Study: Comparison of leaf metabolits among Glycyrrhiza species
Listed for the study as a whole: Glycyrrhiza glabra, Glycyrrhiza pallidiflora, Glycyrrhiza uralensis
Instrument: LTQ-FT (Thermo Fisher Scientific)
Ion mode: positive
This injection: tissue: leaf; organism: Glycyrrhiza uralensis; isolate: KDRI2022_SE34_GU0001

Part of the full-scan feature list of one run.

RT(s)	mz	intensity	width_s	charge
2945	742.438	3.1e4	24	1
2947	235.181	3.1e4	14	1
2950	838.533	1.9e4	26	1
2957	235.181	4.2e4	12	-
2959	991.562	5.1e4	36	1
2959	309.999	3.0e4	8	-
2960	691.404	2.3e4	17	1
2962	986.606	5.0e4	36	1
2973	827.477	2.4e4	12	1
2973	309.998	2.4e4	14	1
2973	827.447	2.4e4	12	1
2975	841.473	3.6e4	14	1
2975	822.538	3.5e4	12	1
2975	380.032	1.7e4	16	-
2981	376.038	5.4e4	14	-
2981	759.431	2.0e4	21	1
2983	235.181	5.0e4	33	1
2983	235.178	2.4e4	38	-
2994	303.645	2.4e4	6	2
2995	235.181	2.9e4	12	-
2995	303.640	2.5e4	8	2
2995	1235.560	2.1e4	9	1
2995	303.645	1.9e4	9	2
2997	629.263	4.5e4	13	1
2998	607.282	7.5e4	11	1
2998	877.415	3.1e4	9	1
2998	643.241	2.8e4	9	1
2998	629.248	2.7e4	11	-
2998	303.647	2.3e4	6	2
3004	376.038	9.1e4	15	1
3004	540.613	7.7e4	10	3
3006	307.994	5.7e4	12	1
3006	307.998	4.2e4	12	-
3006	304.634	2.5e4	14	-
3006	405.205	2.0e4	36	-
3006	405.459	1.7e4	24	-
3008	405.196	2.0e4	19	-
3008	405.447	1.7e4	28	-
3008	305.136	1.7e4	10	-
3014	610.298	1.8e4	177	1
3016	305.135	1.8e4	26	-
3023	304.641	4.6e4	17	-
3032	397.212	2.4e4	17	1
3034	304.641	3.0e4	15	-
3038	405.196	2.1e4	36	2
3042	304.641	9.4e4	25	2
3042	611.288	6.7e4	177	-
3042	405.209	2.8e4	68	2
3042	405.460	2.6e4	59	-
3049	308.001	1.8e4	44	-
3050	304.634	3.0e4	57	2
3050	397.213	2.9e4	23	-
3061	405.447	2.0e4	95	-
3065	1139.654	2.8e4	8	1
3071	397.212	2.9e4	39	-
3075	811.904	2.0e4	96	-
3075	305.136	1.9e4	32	-
3102	305.136	1.9e4	18	-
3106	397.213	3.3e4	18	-
3106	405.459	1.7e4	33	-
3137	405.213	1.7e4	26	-
3139	397.212	3.3e4	33	-
3146	405.196	2.5e4	79	2
3150	821.408	4.7e4	166	2
3150	304.641	3.9e4	31	-
3150	304.634	3.4e4	109	-
3150	829.391	2.7e4	52	2
3150	625.276	2.4e4	174	1
3150	631.264	1.8e4	75	1
3150	832.399	1.7e4	39	2
3153	1101.698	9.0e4	166	1
3153	811.922	5.5e4	174	-
3153	405.208	2.4e4	64	-
3153	308.001	2.1e4	35	-
3164	610.260	7.2e4	177	-
3164	610.275	5.1e4	171	-
3164	811.403	4.9e4	117	-
3164	822.412	2.4e4	164	-
3164	405.447	2.1e4	37	-
3164	305.136	2.0e4	66	-
3164	405.460	1.8e4	55	-
3164	305.142	1.7e4	92	-
3166	405.209	2.0e4	15	2
3172	304.641	4.1e4	13	2
3172	304.644	1.7e4	13	2
3212	609.257	4.2e4	12	1
3212	810.400	3.3e4	12	2
3212	810.373	3.3e4	12	2
3276	810.416	3.4e4	16	2
